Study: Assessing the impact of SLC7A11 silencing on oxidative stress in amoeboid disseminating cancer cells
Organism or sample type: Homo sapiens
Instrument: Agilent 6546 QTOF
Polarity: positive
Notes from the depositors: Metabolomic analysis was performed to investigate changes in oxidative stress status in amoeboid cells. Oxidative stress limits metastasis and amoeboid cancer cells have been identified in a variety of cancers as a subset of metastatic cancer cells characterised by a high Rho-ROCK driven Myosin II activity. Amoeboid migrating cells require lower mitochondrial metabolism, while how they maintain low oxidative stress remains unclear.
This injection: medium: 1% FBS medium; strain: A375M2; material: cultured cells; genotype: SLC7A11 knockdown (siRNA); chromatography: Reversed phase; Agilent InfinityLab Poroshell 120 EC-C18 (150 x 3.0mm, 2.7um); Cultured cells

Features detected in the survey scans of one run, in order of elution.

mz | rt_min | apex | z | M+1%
342.371 | 16.66 | 2.1e4 | 1 | 20
300.288 | 16.66 | 1.8e4 | 1 | 21
500.402 | 16.66 | 5.2e3 | - | -
489.300 | 16.68 | 8.6e3 | 1 | 33
555.374 | 16.68 | 7.6e3 | - | -
327.118 | 16.68 | 5.4e3 | - | -
335.099 | 16.70 | 5.1e3 | - | -
769.297 | 16.71 | 5.8e3 | 1 | 41
323.304 | 16.71 | 4.7e3 | - | -
447.123 | 16.73 | 6.8e3 | - | -
172.168 | 16.73 | 5.9e3 | - | -
268.273 | 16.73 | 5.6e3 | - | -
273.222 | 16.73 | 5.3e3 | - | -
270.278 | 16.75 | 1.3e4 | - | -
114.090 | 16.75 | 8.8e3 | - | -
774.272 | 16.75 | 5.7e3 | - | -
214.927 | 16.75 | 4.7e3 | - | -
388.092 | 16.76 | 5.6e3 | - | -
898.314 | 16.76 | 4.7e3 | 1 | 38
242.915 | 16.78 | 1.2e4 | - | -
348.324 | 16.78 | 8.1e3 | - | -
299.181 | 16.80 | 1.1e4 | - | -
628.196 | 16.80 | 5.3e3 | 1 | 40
464.382 | 16.83 | 1.3e4 | 1 | 31
569.360 | 16.83 | 1.1e4 | 1 | 42
335.217 | 16.83 | 6.4e3 | - | -
387.383 | 16.83 | 5.1e3 | - | -
515.279 | 16.85 | 2.1e4 | - | -
316.319 | 16.85 | 2.0e4 | - | -
524.367 | 16.85 | 1.4e4 | 1 | 44
282.277 | 16.85 | 1.2e4 | 1 | 31
369.345 | 16.85 | 1.2e4 | - | -
429.237 | 16.85 | 1.2e4 | 1 | 33
927.666 | 16.85 | 1.1e4 | 1 | 59
555.365 | 16.85 | 9.3e3 | - | -
1051.792 | 16.85 | 8.8e3 | - | -
445.180 | 16.85 | 7.0e3 | - | -
245.076 | 16.85 | 5.6e3 | - | -
300.288 | 16.85 | 5.5e3 | - | -
540.392 | 16.85 | 5.2e3 | - | -
319.186 | 16.85 | 5.1e3 | - | -
118.085 | 16.85 | 4.8e3 | - | -
218.888 | 16.85 | 4.7e3 | - | -
419.156 | 16.86 | 1.8e4 | - | -
546.349 | 16.86 | 1.1e4 | - | -
104.106 | 16.86 | 6.7e3 | - | -
346.308 | 16.86 | 6.6e3 | - | -
334.181 | 16.88 | 7.6e3 | 1 | 31
293.068 | 16.88 | 6.4e3 | - | -
272.293 | 16.88 | 4.8e3 | - | -
237.110 | 16.90 | 1.9e4 | 1 | 22
209.116 | 16.90 | 1.8e4 | - | -
228.267 | 16.90 | 1.0e4 | 1 | 15
349.133 | 16.90 | 7.3e3 | - | -
531.108 | 16.90 | 5.2e3 | - | -
232.110 | 16.91 | 1.8e4 | 1 | 15
516.282 | 16.91 | 6.7e3 | - | -
423.134 | 16.91 | 5.5e3 | - | -
308.293 | 16.93 | 2.3e4 | 1 | 25
339.827 | 16.93 | 8.5e3 | 3 | 58
339.853 | 16.93 | 6.2e3 | - | -
339.769 | 16.93 | 5.5e3 | - | -
127.122 | 16.93 | 4.9e3 | - | -
339.643 | 16.95 | 1.7e4 | 2 | 22
290.282 | 16.95 | 1.5e4 | 1 | 32
339.599 | 16.95 | 1.4e4 | 2 | 43
339.663 | 16.95 | 1.3e4 | 1 | 26
339.687 | 16.95 | 1.2e4 | 1 | 32
339.784 | 16.95 | 8.9e3 | 2 | 57
339.708 | 16.95 | 8.0e3 | 3 | 55
339.965 | 16.95 | 7.9e3 | - | -
339.734 | 16.95 | 7.9e3 | 3 | 86
339.945 | 16.95 | 7.2e3 | - | -
339.987 | 16.95 | 6.9e3 | 1 | 33
339.897 | 16.95 | 6.6e3 | 3 | 38
340.033 | 16.95 | 6.1e3 | - | -
339.873 | 16.95 | 5.9e3 | 3 | 61
340.063 | 16.95 | 5.8e3 | 1 | 37
339.885 | 16.95 | 5.4e3 | - | -
340.607 | 16.95 | 5.2e3 | - | -
340.628 | 16.95 | 4.9e3 | - | -
470.356 | 16.95 | 4.7e3 | - | -
339.814 | 16.95 | 4.7e3 | 3 | 81
268.262 | 16.96 | 2.5e4 | 1 | 24
339.576 | 16.96 | 1.7e4 | 1 | 34
339.622 | 16.96 | 1.4e4 | 2 | 29
342.370 | 16.96 | 1.4e4 | 1 | 29
256.261 | 16.96 | 1.2e4 | 1 | 21
361.317 | 16.96 | 1.2e4 | - | -
224.236 | 16.96 | 8.8e3 | - | -
252.267 | 16.96 | 8.1e3 | - | -
268.298 | 16.96 | 8.0e3 | - | -
310.308 | 16.96 | 7.6e3 | - | -
339.754 | 16.96 | 6.5e3 | - | -
339.938 | 16.96 | 6.4e3 | - | -
126.090 | 16.96 | 5.9e3 | - | -
339.805 | 16.96 | 5.9e3 | - | -
271.292 | 16.96 | 5.4e3 | - | -
340.601 | 16.96 | 5.1e3 | 3 | 56
240.267 | 16.96 | 5.0e3 | - | -
